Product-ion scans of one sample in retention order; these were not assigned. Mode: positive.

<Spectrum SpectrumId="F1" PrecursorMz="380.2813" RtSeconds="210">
<mass>101.1067 102.1292 149.0252 279.1566 363.3062 363.3372 380.2821</mass>
<abundance>0.037 1.000 0.068 0.100 0.043 0.057 0.192</abundance>
</Spectrum>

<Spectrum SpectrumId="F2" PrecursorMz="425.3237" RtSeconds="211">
<mass>59.0625 121.1014 155.0069 324.2270 361.3008 393.3321 407.2694 407.3643 408.3148 425.3184</mass>
<abundance>0.037 0.010 0.012 0.034 0.072 0.038 0.077 0.173 0.058 1.000</abundance>
</Spectrum>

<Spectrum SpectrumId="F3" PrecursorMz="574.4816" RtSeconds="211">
<mass>149.0226 205.0839 277.2184 279.1588 279.2378 296.1888 343.2645 460.3421 539.4311 556.4234 556.4620 557.4558 574.4741</mass>
<abundance>0.387 0.348 0.137 1.000 0.108 0.084 0.042 0.035 0.125 0.036 0.072 0.802 0.998</abundance>
</Spectrum>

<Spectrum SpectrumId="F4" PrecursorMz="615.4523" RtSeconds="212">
<mass>59.0603 177.1104 264.2501 281.2461 282.2354 282.2538 299.2594 300.2564 301.1449 317.2758 318.2656 319.2268 353.2176 385.3699 460.0151 495.2367 555.2665 562.4752 571.2779 580.5106 598.5193 598.5620 606.9146 606.9262 606.9365 606.9518 613.5076 615.4498</mass>
<abundance>0.010 0.052 0.019 0.052 0.010 0.018 0.017 0.017 0.014 0.029 0.041 0.025 0.015 0.015 0.017 0.013 0.019 0.014 0.019 0.024 0.054 0.014 0.010 0.031 0.010 0.052 0.024 1.000</abundance>
</Spectrum>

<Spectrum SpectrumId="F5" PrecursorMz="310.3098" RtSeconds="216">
<mass>97.1032 101.0585 124.1181 125.0969 149.0230 149.1367 177.0922 183.1097 191.1045 191.1850 205.0819 209.1134 209.1685 225.1984 227.1351 227.1788 237.1103 265.1748 268.1126 275.1772 275.2641 275.2776 279.1516 292.2712 293.1753 293.2039 293.2854 310.3096</mass>
<abundance>0.016 0.016 0.012 0.025 0.042 0.012 0.015 0.015 0.012 0.017 0.024 0.025 0.020 0.030 0.028 0.015 0.070 0.015 0.023 0.016 0.015 0.036 0.014 0.015 0.187 0.033 0.070 1.000</abundance>
</Spectrum>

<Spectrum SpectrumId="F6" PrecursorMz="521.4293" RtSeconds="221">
<mass>59.0624 130.1559 131.1134 185.0748 393.3044 440.3944 447.3481 461.2695 461.3044 463.3665 463.3848 489.3934 503.3707 503.4150 504.2878 504.3164 504.4218</mass>
<abundance>1.000 0.241 0.545 0.460 0.336 0.710 0.358 0.636 0.273 0.364 0.091 0.749 0.095 0.665 0.190 0.095 0.166</abundance>
</Spectrum>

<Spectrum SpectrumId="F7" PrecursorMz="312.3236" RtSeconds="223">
<mass>57.0719 88.0743 154.0903 165.0486 193.1239 221.1123 242.2472 256.2626 294.2876 295.1647 295.1993</mass>
<abundance>0.107 0.071 0.093 0.072 0.078 0.084 0.117 1.000 0.161 0.129 0.485</abundance>
</Spectrum>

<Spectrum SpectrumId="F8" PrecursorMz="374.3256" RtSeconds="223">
<mass>213.1753 213.1913 247.2424 247.2595 259.1984 293.2788 325.2763 325.2990 333.2672 339.3206 357.2887 357.3125 374.3222</mass>
<abundance>0.073 0.048 0.104 0.052 0.053 0.057 1.000 0.194 0.091 0.122 0.141 0.376 0.362</abundance>
</Spectrum>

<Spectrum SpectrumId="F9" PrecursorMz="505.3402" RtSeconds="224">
<mass>59.0643 59.0789 69.0710 89.0588 115.0832 133.0899 149.0237 150.0247 177.1115 193.0537 301.1331 328.2894 328.3001 423.2966 470.3512 470.3723 496.8712 505.3370</mass>
<abundance>0.159 0.020 0.009 0.016 0.049 0.085 0.113 0.058 0.007 0.015 0.036 0.009 0.028 0.043 0.068 0.049 0.202 1.000</abundance>
</Spectrum>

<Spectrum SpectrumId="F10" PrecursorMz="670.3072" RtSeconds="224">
<mass>541.1614 597.2175 653.2761 670.3069</mass>
<abundance>0.072 0.182 1.000 0.229</abundance>
</Spectrum>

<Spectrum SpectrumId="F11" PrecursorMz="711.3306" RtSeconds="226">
<mass>59.0619 163.1125 219.1612 219.1737 335.1363 476.2549 582.3067 638.3635 638.3925 651.4038 711.3397</mass>
<abundance>0.104 0.007 0.008 0.041 0.020 0.024 0.069 0.124 0.124 0.014 1.000</abundance>
</Spectrum>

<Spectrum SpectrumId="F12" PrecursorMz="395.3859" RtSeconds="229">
<mass>59.0626 67.0559 69.0773 81.0770 95.0880 97.1043 116.1394 117.1076 121.0998 125.0565 125.1347 150.0270 151.0266 152.0262 279.2300 335.2489 345.3180 363.2811 363.3129 363.3309 377.2975 377.3398 377.3743 378.3126</mass>
<abundance>0.205 0.118 0.079 0.085 0.070 0.120 0.068 0.127 0.060 0.061 0.081 0.088 0.177 0.045 0.091 0.033 0.269 0.069 0.585 0.172 0.070 1.000 0.219 0.141</abundance>
</Spectrum>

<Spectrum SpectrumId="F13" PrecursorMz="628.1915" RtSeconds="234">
<mass>207.0302 223.0638 266.9979 281.0506 297.0822 341.0196 355.0698 371.1014 429.0893 445.1181 593.1550 628.1959</mass>
<abundance>0.060 0.222 0.152 0.167 0.077 0.140 0.792 1.000 0.137 0.319 0.101 0.903</abundance>
</Spectrum>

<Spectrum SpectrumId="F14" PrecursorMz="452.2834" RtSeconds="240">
<mass>59.0614 163.1451 399.3681 417.3729 435.3841 435.4137</mass>
<abundance>0.146 0.032 0.067 1.000 0.610 0.035</abundance>
</Spectrum>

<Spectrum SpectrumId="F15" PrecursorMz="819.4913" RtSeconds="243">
<mass>184.0752 413.2627 429.2337 801.5876</mass>
<abundance>0.038 0.109 1.000 0.053</abundance>
</Spectrum>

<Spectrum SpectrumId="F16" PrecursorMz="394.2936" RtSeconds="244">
<mass>71.0896 72.0888 113.1308 123.0315 149.0248 150.0271 151.0292 152.0318 167.0328 168.0359 169.0393 170.0428 195.1254 262.1495 280.1685 281.1642 282.1673 394.2964</mass>
<abundance>0.065 0.039 0.038 0.029 0.406 0.689 0.570 0.178 0.033 0.028 0.139 0.049 0.022 0.042 0.060 0.187 0.088 1.000</abundance>
</Spectrum>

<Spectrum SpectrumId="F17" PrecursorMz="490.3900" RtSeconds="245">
<mass>83.0852 100.1131 317.1075 318.1089 455.3469 455.3683 490.3930</mass>
<abundance>0.019 0.430 0.055 0.018 0.028 0.029 1.000</abundance>
</Spectrum>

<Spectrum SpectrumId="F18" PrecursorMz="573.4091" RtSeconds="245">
<mass>59.0618 161.1340 301.2169 309.1780 513.1639</mass>
<abundance>1.000 0.773 0.618 0.198 0.382</abundance>
</Spectrum>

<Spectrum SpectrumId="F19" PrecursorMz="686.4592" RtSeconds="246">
<mass>149.0220 167.0351 205.0851 261.1463 279.1577 391.2830 408.3067 686.4597</mass>
<abundance>0.284 0.075 0.076 0.043 0.343 1.000 0.036 0.089</abundance>
</Spectrum>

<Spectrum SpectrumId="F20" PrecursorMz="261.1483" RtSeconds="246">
<mass>98.9756 99.9797 158.9913 159.0305 178.0989 201.0386</mass>
<abundance>1.000 0.402 0.169 0.507 0.179 0.570</abundance>
</Spectrum>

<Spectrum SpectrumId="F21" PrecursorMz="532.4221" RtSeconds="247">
<mass>119.0907 125.0977 227.1249 259.1501 313.2726 327.2926 497.3836 515.4008 532.4249</mass>
<abundance>0.036 0.035 0.061 0.195 0.339 0.041 1.000 0.091 0.506</abundance>
</Spectrum>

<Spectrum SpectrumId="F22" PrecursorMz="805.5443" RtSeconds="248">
<mass>184.0708 302.1495 413.2647 414.2707 415.2786 805.5495</mass>
<abundance>0.034 0.021 0.419 0.709 0.379 1.000</abundance>
</Spectrum>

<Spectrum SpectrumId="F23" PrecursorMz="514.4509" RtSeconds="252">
<mass>59.0626 113.0588 123.0915 123.1188 149.0201 377.3480 409.4094 413.2748 415.3250 421.3889 447.3750 447.4067 451.4236 461.3936 465.3890 479.3877 497.3860 497.4206</mass>
<abundance>0.216 0.134 0.358 0.234 0.103 0.082 0.171 0.885 0.773 0.087 0.980 0.089 0.090 0.302 1.000 0.092 0.376 0.940</abundance>
</Spectrum>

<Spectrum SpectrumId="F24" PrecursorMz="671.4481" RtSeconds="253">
<mass>301.1411 393.2975 671.4519</mass>
<abundance>0.116 1.000 0.308</abundance>
</Spectrum>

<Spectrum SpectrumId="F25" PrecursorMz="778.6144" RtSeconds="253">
<mass>113.1305 129.0563 149.0260 167.0352 241.1797 259.1948 279.1573 371.3140 388.3433 391.2843</mass>
<abundance>0.030 0.099 0.062 0.058 0.051 0.089 0.074 1.000 0.476 0.555</abundance>
</Spectrum>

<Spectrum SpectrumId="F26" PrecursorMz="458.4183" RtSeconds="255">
<mass>57.0781 88.1114 183.1742 216.9481 281.2449 286.1750 315.1757 333.1526 341.2714 351.3320 377.3078 391.3494 391.3741 398.2913 398.3212 405.3623 405.3918 409.3193 409.3594 423.3184 423.3751 423.3986 423.4506 441.1881 441.3214 441.3577 441.3949 458.4227</mass>
<abundance>0.050 0.782 0.060 0.082 0.064 0.054 0.081 0.046 0.094 0.047 0.068 0.081 0.050 0.063 0.089 0.089 0.076 0.077 0.179 0.078 0.205 0.088 0.052 0.070 0.379 0.096 0.313 1.000</abundance>
</Spectrum>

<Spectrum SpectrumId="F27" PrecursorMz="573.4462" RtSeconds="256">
<mass>59.0637 88.1137 123.0782 279.2408 301.2066 469.2462 513.1725 513.1940 513.2916 528.3269 538.4547 556.5136 573.4537</mass>
<abundance>0.060 0.006 0.015 0.011 0.052 0.029 0.023 0.008 0.015 0.016 0.063 0.008 1.000</abundance>
</Spectrum>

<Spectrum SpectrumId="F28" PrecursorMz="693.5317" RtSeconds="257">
<mass>301.1398 302.1427 303.1501 413.2685 414.2675 415.2758 693.5214</mass>
<abundance>0.287 0.482 0.142 0.475 1.000 0.727 0.655</abundance>
</Spectrum>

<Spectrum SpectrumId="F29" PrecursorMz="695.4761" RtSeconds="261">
<mass>219.1743 580.5370 622.3734 639.3314 677.4664 678.4471 678.5085 695.4755</mass>
<abundance>0.382 0.532 0.026 0.017 0.016 0.027 0.027 1.000</abundance>
</Spectrum>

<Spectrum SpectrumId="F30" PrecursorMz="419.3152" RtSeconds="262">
<mass>57.0726 71.0832 71.0880 85.0998 127.1487 149.0221 167.0322 275.1719 293.1776</mass>
<abundance>0.141 0.101 0.170 0.229 0.210 1.000 0.160 0.334 0.531</abundance>
</Spectrum>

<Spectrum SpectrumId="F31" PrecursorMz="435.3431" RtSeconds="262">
<mass>333.1702</mass>
<abundance>1.000</abundance>
</Spectrum>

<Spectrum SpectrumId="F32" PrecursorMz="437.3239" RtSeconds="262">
<mass>88.1132 113.1331 149.0226 150.0245 217.0520 261.0424 262.1548 279.0565 377.1126 377.1327 377.2602 392.2859 392.2955 401.3814 405.3312 405.3613 419.3868 420.3291 437.3263</mass>
<abundance>0.164 0.053 0.484 0.061 0.332 0.445 0.122 0.084 0.097 1.000 0.146 0.248 0.595 0.351 0.302 0.101 0.231 0.154 0.617</abundance>
</Spectrum>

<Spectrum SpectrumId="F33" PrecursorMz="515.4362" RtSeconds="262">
<mass>59.0631 414.2715 462.4386 480.4204 498.4079 498.4268</mass>
<abundance>1.000 0.169 0.534 0.182 0.185 0.185</abundance>
</Spectrum>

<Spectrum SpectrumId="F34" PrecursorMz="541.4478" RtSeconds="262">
<mass>59.0628 541.4512</mass>
<abundance>0.051 1.000</abundance>
</Spectrum>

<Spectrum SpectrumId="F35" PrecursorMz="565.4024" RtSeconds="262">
<mass>133.1005 195.1141 224.1539 283.2073 427.3114 547.3958 565.3993</mass>
<abundance>0.032 0.026 0.056 0.126 0.058 0.087 1.000</abundance>
</Spectrum>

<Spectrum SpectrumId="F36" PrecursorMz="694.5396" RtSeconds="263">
<mass>579.5332 694.5417</mass>
<abundance>1.000 0.243</abundance>
</Spectrum>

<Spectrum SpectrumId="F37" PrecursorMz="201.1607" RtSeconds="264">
<mass>75.0586 84.0832 88.1133 98.9763 99.0128 99.0942 99.9788 100.0412 100.0795 100.9581 115.9793 117.1025 118.9476 124.0254 139.9996 141.0008 142.0856 159.0327 159.1107 159.9692 160.0128 171.0847 183.0533 201.1579</mass>
<abundance>0.126 0.099 0.031 0.491 0.066 0.033 0.174 0.066 0.100 0.342 0.143 0.063 0.113 0.092 0.098 0.222 0.059 0.084 0.157 0.860 0.063 0.065 0.045 1.000</abundance>
</Spectrum>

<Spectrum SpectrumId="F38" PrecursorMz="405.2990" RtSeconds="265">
<mass>57.0723 59.0644 71.0871 85.0974 99.1209 113.1313 127.1492 149.0224 159.1235 167.0355 181.1268 261.1442 265.1349 275.1659 275.1720 293.1718 405.2987</mass>
<abundance>0.070 0.068 0.153 0.055 0.013 0.092 0.063 0.369 0.016 0.017 0.026 0.094 0.021 0.037 0.048 0.044 1.000</abundance>
</Spectrum>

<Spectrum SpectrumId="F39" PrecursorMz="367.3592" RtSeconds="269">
<mass>88.1129 89.1161 280.0955 285.2932 301.1424 317.3238 322.3123 349.3105 367.3620</mass>
<abundance>1.000 0.353 0.086 0.120 0.041 0.040 0.042 0.053 0.788</abundance>
</Spectrum>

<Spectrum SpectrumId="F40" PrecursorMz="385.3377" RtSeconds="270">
<mass>57.0726 59.0622 71.0512 81.0654 95.0933 97.0967 109.0982 119.0865 123.1162 133.1023 135.1165 149.1336 157.0968 159.1127 177.1646 199.1477 213.1558 245.2302 257.2293 313.2947 344.3496 353.3051 367.3309 368.3589 368.3760 385.3404</mass>
<abundance>0.033 0.021 0.016 0.017 0.012 0.024 0.013 0.027 0.023 0.012 0.014 0.015 0.015 0.039 0.033 0.044 0.018 0.019 0.020 0.011 0.300 0.081 0.233 0.154 0.039 1.000</abundance>
</Spectrum>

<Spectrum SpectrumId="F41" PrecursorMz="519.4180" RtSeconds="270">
<mass>59.0652 87.0557 129.0993 294.3258 360.3168 361.3172 382.3159 447.3769 459.4100 484.3706 487.3860 501.0978 501.3475 501.4312 501.4612</mass>
<abundance>0.279 0.140 0.726 0.129 0.143 1.000 0.367 0.318 0.161 0.248 0.166 0.336 0.337 0.253 0.168</abundance>
</Spectrum>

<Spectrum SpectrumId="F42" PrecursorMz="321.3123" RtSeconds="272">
<mass>149.0182 200.9748 238.1548 303.2935 321.3157</mass>
<abundance>0.063 0.018 0.130 0.023 1.000</abundance>
</Spectrum>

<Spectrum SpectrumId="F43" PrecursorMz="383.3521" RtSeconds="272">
<mass>301.1420 365.3140</mass>
<abundance>1.000 0.124</abundance>
</Spectrum>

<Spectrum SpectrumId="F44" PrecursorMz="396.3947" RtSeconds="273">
<mass>59.0633 118.1221 338.3560 379.3576 396.3931</mass>
<abundance>0.844 0.030 0.034 0.140 1.000</abundance>
</Spectrum>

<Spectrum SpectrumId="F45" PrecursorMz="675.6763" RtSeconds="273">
<mass>184.0739 185.0711 186.0797 285.1731 303.2988 321.3081 338.3405 397.2947 675.6697</mass>
<abundance>0.303 0.112 0.069 0.051 0.075 0.129 1.000 0.070 0.572</abundance>
</Spectrum>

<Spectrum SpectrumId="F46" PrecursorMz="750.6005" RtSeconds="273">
<mass>413.2673 732.5413 750.6002</mass>
<abundance>1.000 0.037 0.302</abundance>
</Spectrum>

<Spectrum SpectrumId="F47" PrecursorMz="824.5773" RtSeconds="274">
<mass>184.0728 806.5638 824.5791</mass>
<abundance>0.181 0.981 1.000</abundance>
</Spectrum>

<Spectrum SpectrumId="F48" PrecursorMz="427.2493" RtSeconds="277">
<mass>88.1133 149.0181 164.9840 164.9981 165.0894 179.0027 247.0587 247.0670 261.0794 392.3573 409.3762 427.2502</mass>
<abundance>0.022 0.035 0.080 0.015 0.037 0.166 0.014 0.054 0.009 0.068 0.052 1.000</abundance>
</Spectrum>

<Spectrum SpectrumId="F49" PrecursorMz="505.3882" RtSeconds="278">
<mass>69.0460 123.0841 125.0634 137.0565 163.1105 193.1013 193.1209 221.1138 263.1909 277.2086 361.3263 385.3506 392.2790 399.3820 403.3406 403.3562 417.3674 427.3736 445.3632 445.3866 496.8701</mass>
<abundance>0.053 0.070 0.141 0.092 0.040 0.044 0.044 0.141 0.051 0.210 0.180 0.248 0.188 0.442 0.127 0.095 0.387 0.196 1.000 0.267 0.352</abundance>
</Spectrum>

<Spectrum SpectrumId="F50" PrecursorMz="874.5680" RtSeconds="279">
<mass>59.0687 184.0683 812.7587 856.5135 856.5486 856.6230 874.5691</mass>
<abundance>0.015 0.042 0.022 0.034 0.023 0.045 1.000</abundance>
</Spectrum>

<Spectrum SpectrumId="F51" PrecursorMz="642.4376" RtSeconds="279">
<mass>105.0673 119.0838 239.2345 281.1178 295.2271 336.1728 337.1867 367.2782 385.3010 487.3377 487.3642 505.3547 511.1901 512.1875 512.2102 513.1913 568.2472 569.2514 624.4790 625.3209 625.4127 642.4319</mass>
<abundance>0.041 0.106 0.160 0.067 0.039 0.042 0.031 0.098 0.297 0.130 0.063 0.584 0.038 0.074 0.038 0.064 0.041 0.146 0.042 0.934 1.000 0.685</abundance>
</Spectrum>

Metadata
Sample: method: positive mode QTOF lipidomics; run type: pooled QC
Title: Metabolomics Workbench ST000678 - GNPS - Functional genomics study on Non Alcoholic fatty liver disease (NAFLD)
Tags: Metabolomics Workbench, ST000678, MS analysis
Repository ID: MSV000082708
